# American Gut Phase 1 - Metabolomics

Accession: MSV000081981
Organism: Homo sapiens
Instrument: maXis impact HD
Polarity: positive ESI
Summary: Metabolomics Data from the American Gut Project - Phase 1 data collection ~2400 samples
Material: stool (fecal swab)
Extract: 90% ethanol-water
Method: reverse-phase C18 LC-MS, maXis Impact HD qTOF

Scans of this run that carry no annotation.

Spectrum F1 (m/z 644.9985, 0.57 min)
**MAJOR (15-100%)** 149.835,161.009,194.971,208.862,241.899,271.956,291.007,368.080,385.113,404.869,404.965,434.121,436.793,524.888,525.094,568.754,580.054,585.143,589.180,633.670,642.154,643.237,645.006
**MINOR (0-15%)** 250.974,347.770,471.231,475.829,496.283

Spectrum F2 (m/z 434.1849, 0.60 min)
**MAJOR (15-100%)** 434.191
**MINOR (0-15%)** 112.090,128.898,135.102,150.009,173.037,192.876,208.953,221.155,252.945,258.942,261.146,262.139,272.143,282.935,315.000,325.004,341.160,347.163,360.209,365.974,381.159,384.194,390.465,397.830,415.170,417.167

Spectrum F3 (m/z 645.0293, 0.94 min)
**MAJOR (15-100%)** 129.048,152.990,161.981,290.917,294.082,306.016,371.935,384.046,403.896,419.064,422.173,446.774,497.394,501.015,506.205,531.051,547.971,558.036,566.061,601.071,602.013,622.039,637.974,642.083,643.214

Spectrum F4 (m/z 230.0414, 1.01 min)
**MAJOR (15-100%)** 102.092,128.898,135.057,150.098,156.956,173.143,178.984,179.951,181.951,184.051,185.070,199.096,205.988,210.953,219.023

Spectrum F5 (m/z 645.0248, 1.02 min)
**MAJOR (15-100%)** 339.224,413.257,440.795,463.150,469.740,477.119,488.072,499.984,511.881,581.042,591.078,617.926,626.820,627.087,643.246

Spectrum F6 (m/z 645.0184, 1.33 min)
**MAJOR (15-100%)** 268.011,292.957,298.015,345.037,368.068,390.145,423.201,453.772,475.989,500.228,508.243,550.777,554.046,555.790,561.338,595.987,602.028,642.261,643.232,645.013
**MINOR (0-15%)** 522.937

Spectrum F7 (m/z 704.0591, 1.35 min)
**MAJOR (15-100%)** 644.009
**MINOR (0-15%)** 84.082,231.909,272.997,394.097,435.038,465.948,479.814,488.520,544.888,554.061,562.006,587.077,602.032,602.407,603.012,613.961,634.633,645.007,662.030,663.482,698.872,701.233

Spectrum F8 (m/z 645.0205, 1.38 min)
**MAJOR (15-100%)** 123.991,136.061,301.150,324.858,326.852,330.967,332.967,385.829,406.050,435.786,461.028,550.905,585.757,622.897,641.503,645.020

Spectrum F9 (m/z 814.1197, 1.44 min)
**MAJOR (15-100%)** 193.097,194.102
**MINOR (0-15%)** 247.998,311.940,339.944,384.786,430.874,447.513,464.986,492.879,543.263,564.947,644.726,695.973,718.542,744.881,749.945,771.704,777.710,808.733

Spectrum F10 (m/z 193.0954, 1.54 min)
**MAJOR (15-100%)** 193.094
**MINOR (0-15%)** 114.089,135.038,170.976

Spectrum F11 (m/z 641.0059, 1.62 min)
**MAJOR (15-100%)** 139.166,171.065,204.088,243.937,246.982,249.077,331.860,339.222,400.144,414.797,415.956,512.191,566.794,582.014,602.003,617.650,621.093,623.025

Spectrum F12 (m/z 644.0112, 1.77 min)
**MAJOR (15-100%)** 641.009,644.010
**MINOR (0-15%)** 135.003,177.078,291.039,336.953,372.036,386.979,403.009,408.824,427.981,439.101,472.937,549.073,559.131,560.822,568.595,585.225,593.087,594.989,595.075,602.023,612.931,624.900,632.009

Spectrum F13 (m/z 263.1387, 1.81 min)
**MAJOR (15-100%)** 207.120,261.129
**MINOR (0-15%)** 87.101,191.024,206.866

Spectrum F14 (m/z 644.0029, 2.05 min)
**MAJOR (15-100%)** 640.994,644.009
**MINOR (0-15%)** 112.035,182.022,184.079,210.133,259.987,272.906,339.149,363.038,368.840,417.015,418.023,458.466,461.071,475.310,489.127,491.072,498.752,500.406,545.549,551.553,568.036,572.720,602.016,602.181,622.035,635.058

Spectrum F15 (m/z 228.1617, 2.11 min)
**MAJOR (15-100%)** 128.071,129.074,163.937,228.160
**MINOR (0-15%)** 90.974,127.037,145.950,166.042,181.951,186.955,200.136,204.958,205.026,211.066,220.905

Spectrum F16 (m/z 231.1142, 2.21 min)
**MAJOR (15-100%)** 158.099,188.068,214.083,231.112
**MINOR (0-15%)** 93.071,118.062,119.088,129.073,131.000,143.074,144.085,146.067,147.065,154.062,155.066,157.088,160.962,167.074,169.086,170.029,172.077,172.097,175.122,176.942,189.074,189.924,196.081,201.844

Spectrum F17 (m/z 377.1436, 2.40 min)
**MAJOR (15-100%)** 319.140,377.141
**MINOR (0-15%)** 149.015,171.116,202.873,204.144,221.042,229.046,236.198,245.091,251.046,261.120,269.067,283.898,299.052,301.678,310.662,317.045,320.136,324.899,339.164,347.370,358.360,359.110,374.113,374.719,375.153,375.249

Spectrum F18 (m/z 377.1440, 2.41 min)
**MAJOR (15-100%)** 377.139
**MINOR (0-15%)** 84.084,117.067,131.001,149.013,168.919,188.072,193.932,195.108,200.137,210.983,211.080,226.005,229.144,233.131,239.091,240.017,247.083,304.158,317.074,319.138,321.122,345.045,345.147,355.190,355.820,357.134

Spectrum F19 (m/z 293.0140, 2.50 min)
**MAJOR (15-100%)** 293.014
**MINOR (0-15%)** 84.083,85.027,86.094,91.057,107.942,129.102,145.057,156.012,159.036,171.151,175.109,181.065,199.773,205.086,205.137,244.052,247.047,257.977,270.980,291.153

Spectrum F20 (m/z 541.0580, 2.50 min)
**MAJOR (15-100%)** 156.012,271.032
**MINOR (0-15%)** 92.050,108.045,116.029,157.016,245.108,272.028,273.023,426.998,507.505

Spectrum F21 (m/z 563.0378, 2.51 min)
**MAJOR (15-100%)** 293.015
**MINOR (0-15%)** 87.104,129.104,131.040,175.101,176.107,200.077,238.115,241.127,276.078,278.099,292.982,294.018,295.011,311.033,336.091,374.726,395.728,402.430,462.028,481.261,483.878,498.453,500.483,526.977,539.232,546.825,560.770

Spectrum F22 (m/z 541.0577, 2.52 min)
**MAJOR (15-100%)** 156.013,271.031
**MINOR (0-15%)** 108.049,133.081,136.063,187.073,272.035,275.035,295.199,301.001,313.943,315.156,336.949,340.115,342.990,351.999,354.878,377.219,387.091,424.952,434.191,456.242,459.273,496.567,497.914,508.181,517.802,538.224

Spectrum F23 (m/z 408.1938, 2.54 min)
**MAJOR (15-100%)** 122.060,341.232,344.060,349.138,349.187,389.000,408.189
**MINOR (0-15%)** 146.061,188.917,189.099,198.114,209.002,219.173,247.937,261.940,279.075,284.123,294.184,306.097,323.163,337.218,339.222,350.179,357.026,390.157,400.996,405.290,406.109

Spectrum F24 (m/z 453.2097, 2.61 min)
**MAJOR (15-100%)** 393.212,451.213,453.210
**MINOR (0-15%)** 86.094,152.067,159.066,197.013,283.123,306.121,394.213,413.088,432.149,446.813

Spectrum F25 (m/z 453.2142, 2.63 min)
**MAJOR (15-100%)** 451.215
**MINOR (0-15%)** 393.210,453.212

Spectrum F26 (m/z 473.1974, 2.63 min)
**MAJOR (15-100%)** 473.200
**MINOR (0-15%)** 86.095,87.046,119.085,120.065,129.053,131.081,133.087,136.960,178.013,193.039,200.126,221.078,253.066,261.100,283.959,284.990,306.068,311.829,335.002,379.061,387.197,397.162,415.259,436.041,439.058,461.701,471.289

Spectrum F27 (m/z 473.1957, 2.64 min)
**MAJOR (15-100%)** 471.211,471.305,473.199
**MINOR (0-15%)** 133.086,139.049,163.005,165.048,184.065,205.043,209.091,211.076,211.117,221.152,231.157,265.104,269.049,351.136,360.968,361.164,402.012,415.246,419.088,428.029,435.030,449.982,453.182,455.256,457.119

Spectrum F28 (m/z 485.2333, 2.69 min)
**MAJOR (15-100%)** 482.265,483.271
**MINOR (0-15%)** 180.099,295.157,408.205,423.229,424.233,467.220,485.231

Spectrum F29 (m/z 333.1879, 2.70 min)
**MAJOR (15-100%)** 173.130,201.122,333.187
**MINOR (0-15%)** 86.095,120.079,136.077,162.020,187.153,200.052,202.061,202.159,232.984,238.146,245.178,252.073,253.144,254.882,267.018,268.996,269.100,280.132,285.852,290.125,293.073,316.162,320.163,324.810,331.133

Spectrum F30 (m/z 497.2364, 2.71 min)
**MAJOR (15-100%)** 495.241,497.240
**MINOR (0-15%)** 116.016,117.072,147.066,173.128,177.007,177.055,178.112,209.092,221.012,225.038,228.118,261.150,268.060,276.210,313.050,315.110,315.145,349.072,349.178,412.983,414.836,437.242,438.233,450.128,460.115,494.170

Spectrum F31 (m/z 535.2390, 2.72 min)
**MAJOR (15-100%)** 535.238
**MINOR (0-15%)** 113.059,129.067,129.091,131.069,167.058,167.082,184.013,219.117,296.987,309.902,324.968,328.052,358.239,383.136,387.735,409.165,417.898,447.217,457.149,459.282,472.067,478.871,481.280,483.282,488.363,513.120,523.270

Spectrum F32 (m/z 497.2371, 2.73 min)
**MAJOR (15-100%)** 495.240
**MINOR (0-15%)** 437.237,497.242

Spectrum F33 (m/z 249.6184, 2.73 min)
**MAJOR (15-100%)** 119.017,124.990,135.117,142.001,145.017,150.054,161.067,163.030,164.063,166.091,168.920,174.074,180.987,183.080,184.078,189.044,190.106,203.050,205.089,227.105,228.114,233.065

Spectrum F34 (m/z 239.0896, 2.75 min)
**MAJOR (15-100%)** 239.089
**MINOR (0-15%)** 103.052,119.054,124.115,127.981,128.067,128.926,132.083,136.077,143.035,188.925,191.034,202.991,203.131,232.989,234.925

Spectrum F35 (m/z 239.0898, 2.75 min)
**MAJOR (15-100%)** 239.089
**MINOR (0-15%)** 84.084,97.932,119.022,120.081,133.091,137.067,139.080,155.037,161.866,178.900,197.025,205.015,205.103,221.117

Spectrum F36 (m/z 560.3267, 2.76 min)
**MAJOR (15-100%)** 89.058,133.085,543.301,560.324
**MINOR (0-15%)** 129.052,174.094,177.114,199.101,221.132,241.056,249.121,277.109,287.142,305.147,310.177,312.072,321.112,341.055,349.189,357.184,412.090,423.896,456.653,494.227,501.033,544.304,545.304,558.715

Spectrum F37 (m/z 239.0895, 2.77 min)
**MAJOR (15-100%)** 239.090
**MINOR (0-15%)** 84.080,84.962,115.040,123.063,190.103,215.003,235.087

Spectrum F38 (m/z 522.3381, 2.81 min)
**MAJOR (15-100%)** 89.061,133.087,177.113,503.306,504.310,520.334
**MINOR (0-15%)** 131.071,221.140,265.165,309.189,505.314,522.341

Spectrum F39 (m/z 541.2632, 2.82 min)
**MAJOR (15-100%)** 539.269,541.263
**MINOR (0-15%)** 481.261,482.266

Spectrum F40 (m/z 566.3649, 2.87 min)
**MAJOR (15-100%)** 89.061,133.087,547.333,548.334,564.359
**MINOR (0-15%)** 87.045,177.112,265.167,549.343,566.361

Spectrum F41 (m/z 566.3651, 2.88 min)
**MAJOR (15-100%)** 89.061,133.087,547.332,548.337,564.360
**MINOR (0-15%)** 177.113,221.139,265.166,549.339,566.366

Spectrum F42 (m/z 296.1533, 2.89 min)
**MAJOR (15-100%)** 294.145,296.152
**MINOR (0-15%)** 85.103,90.977,101.071,117.072,125.097,133.056,133.084,136.077,141.148,158.079,167.062,172.012,176.939,189.091,193.069,199.040,207.088,230.862,230.936,240.046,247.030,247.778,250.937,272.134,278.185,292.903

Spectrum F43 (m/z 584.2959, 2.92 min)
**MAJOR (15-100%)** 525.287,526.293,584.299
**MINOR (0-15%)** 111.048,129.074,137.043,140.950,203.036,216.142,229.041,283.025,328.229,366.118,379.135,397.247,426.782,444.025,455.198,481.252,486.550,515.534,526.252,527.304,559.129,570.230,581.196,581.329,581.365

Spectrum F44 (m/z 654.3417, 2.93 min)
**MAJOR (15-100%)** 654.338
**MINOR (0-15%)** 128.086,129.069,163.045,215.136,221.128,236.908,239.029,259.095,278.105,320.115,327.201,329.192,350.172,370.942,377.155,467.233,480.991,484.146,515.074,515.285,517.071,517.201,527.070,536.295,593.046,611.008,652.397

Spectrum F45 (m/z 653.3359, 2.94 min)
**MAJOR (15-100%)** 653.336
**MINOR (0-15%)** 89.063,125.065,128.071,131.088,132.100,166.050,219.123,260.897,263.023,296.874,325.180,377.133,438.221,463.172,507.099,516.190,528.133,537.956,560.039,590.397,591.362,633.382,637.764,650.085,650.383,651.237,651.302

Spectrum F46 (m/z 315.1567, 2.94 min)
**MAJOR (15-100%)** 315.157
**MINOR (0-15%)** 89.059,109.071,126.046,133.092,134.095,135.090,144.079,145.017,157.106,165.035,174.073,188.100,196.088,205.082,207.055,210.117,212.929,216.054,218.103,230.089,233.072,251.083,252.154,271.132,277.094,296.682,311.079

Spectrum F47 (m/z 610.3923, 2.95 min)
**MAJOR (15-100%)** 89.060,133.087,591.361,608.384
**MINOR (0-15%)** 87.044,177.112,221.137,592.364,610.386

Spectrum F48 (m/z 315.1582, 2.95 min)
**MAJOR (15-100%)** 315.157
**MINOR (0-15%)** 83.088,89.064,133.088,144.078,145.018,155.099,166.090,183.071,188.106,197.085,207.058,208.058,210.116,212.077,221.142,228.109,232.125,233.069,251.082,271.134,277.099,293.143,294.142,296.685,307.173,311.900,313.158

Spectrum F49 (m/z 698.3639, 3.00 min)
**MAJOR (15-100%)** 698.364
**MINOR (0-15%)** 89.061,136.075,158.119,170.092,172.980,193.053,232.048,256.132,273.076,357.986,412.968,415.151,455.059,479.133,508.136,524.274,535.260,582.838,585.555,603.646,650.182,658.766,665.095,667.397,671.380,694.406,694.945

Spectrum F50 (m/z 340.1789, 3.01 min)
**MAJOR (15-100%)** 340.179
**MINOR (0-15%)** 80.946,88.041,89.062,131.070,133.085,144.073,155.074,157.954,165.137,166.090,175.009,193.994,208.061,211.124,254.083,265.078,265.167,280.259,292.163,302.855,304.206,306.973,314.128,328.677,330.201,337.174,338.172

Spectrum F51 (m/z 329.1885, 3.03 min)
**MAJOR (15-100%)** 84.084,89.060,133.086,144.080,165.998,166.086,175.095,177.113,188.105,210.116,291.085,319.117
**MINOR (0-15%)** 91.065,134.085,134.940,155.101,179.129,181.078,190.958,203.079,203.148,211.152,241.182,261.088,271.148,289.095,307.064,311.084
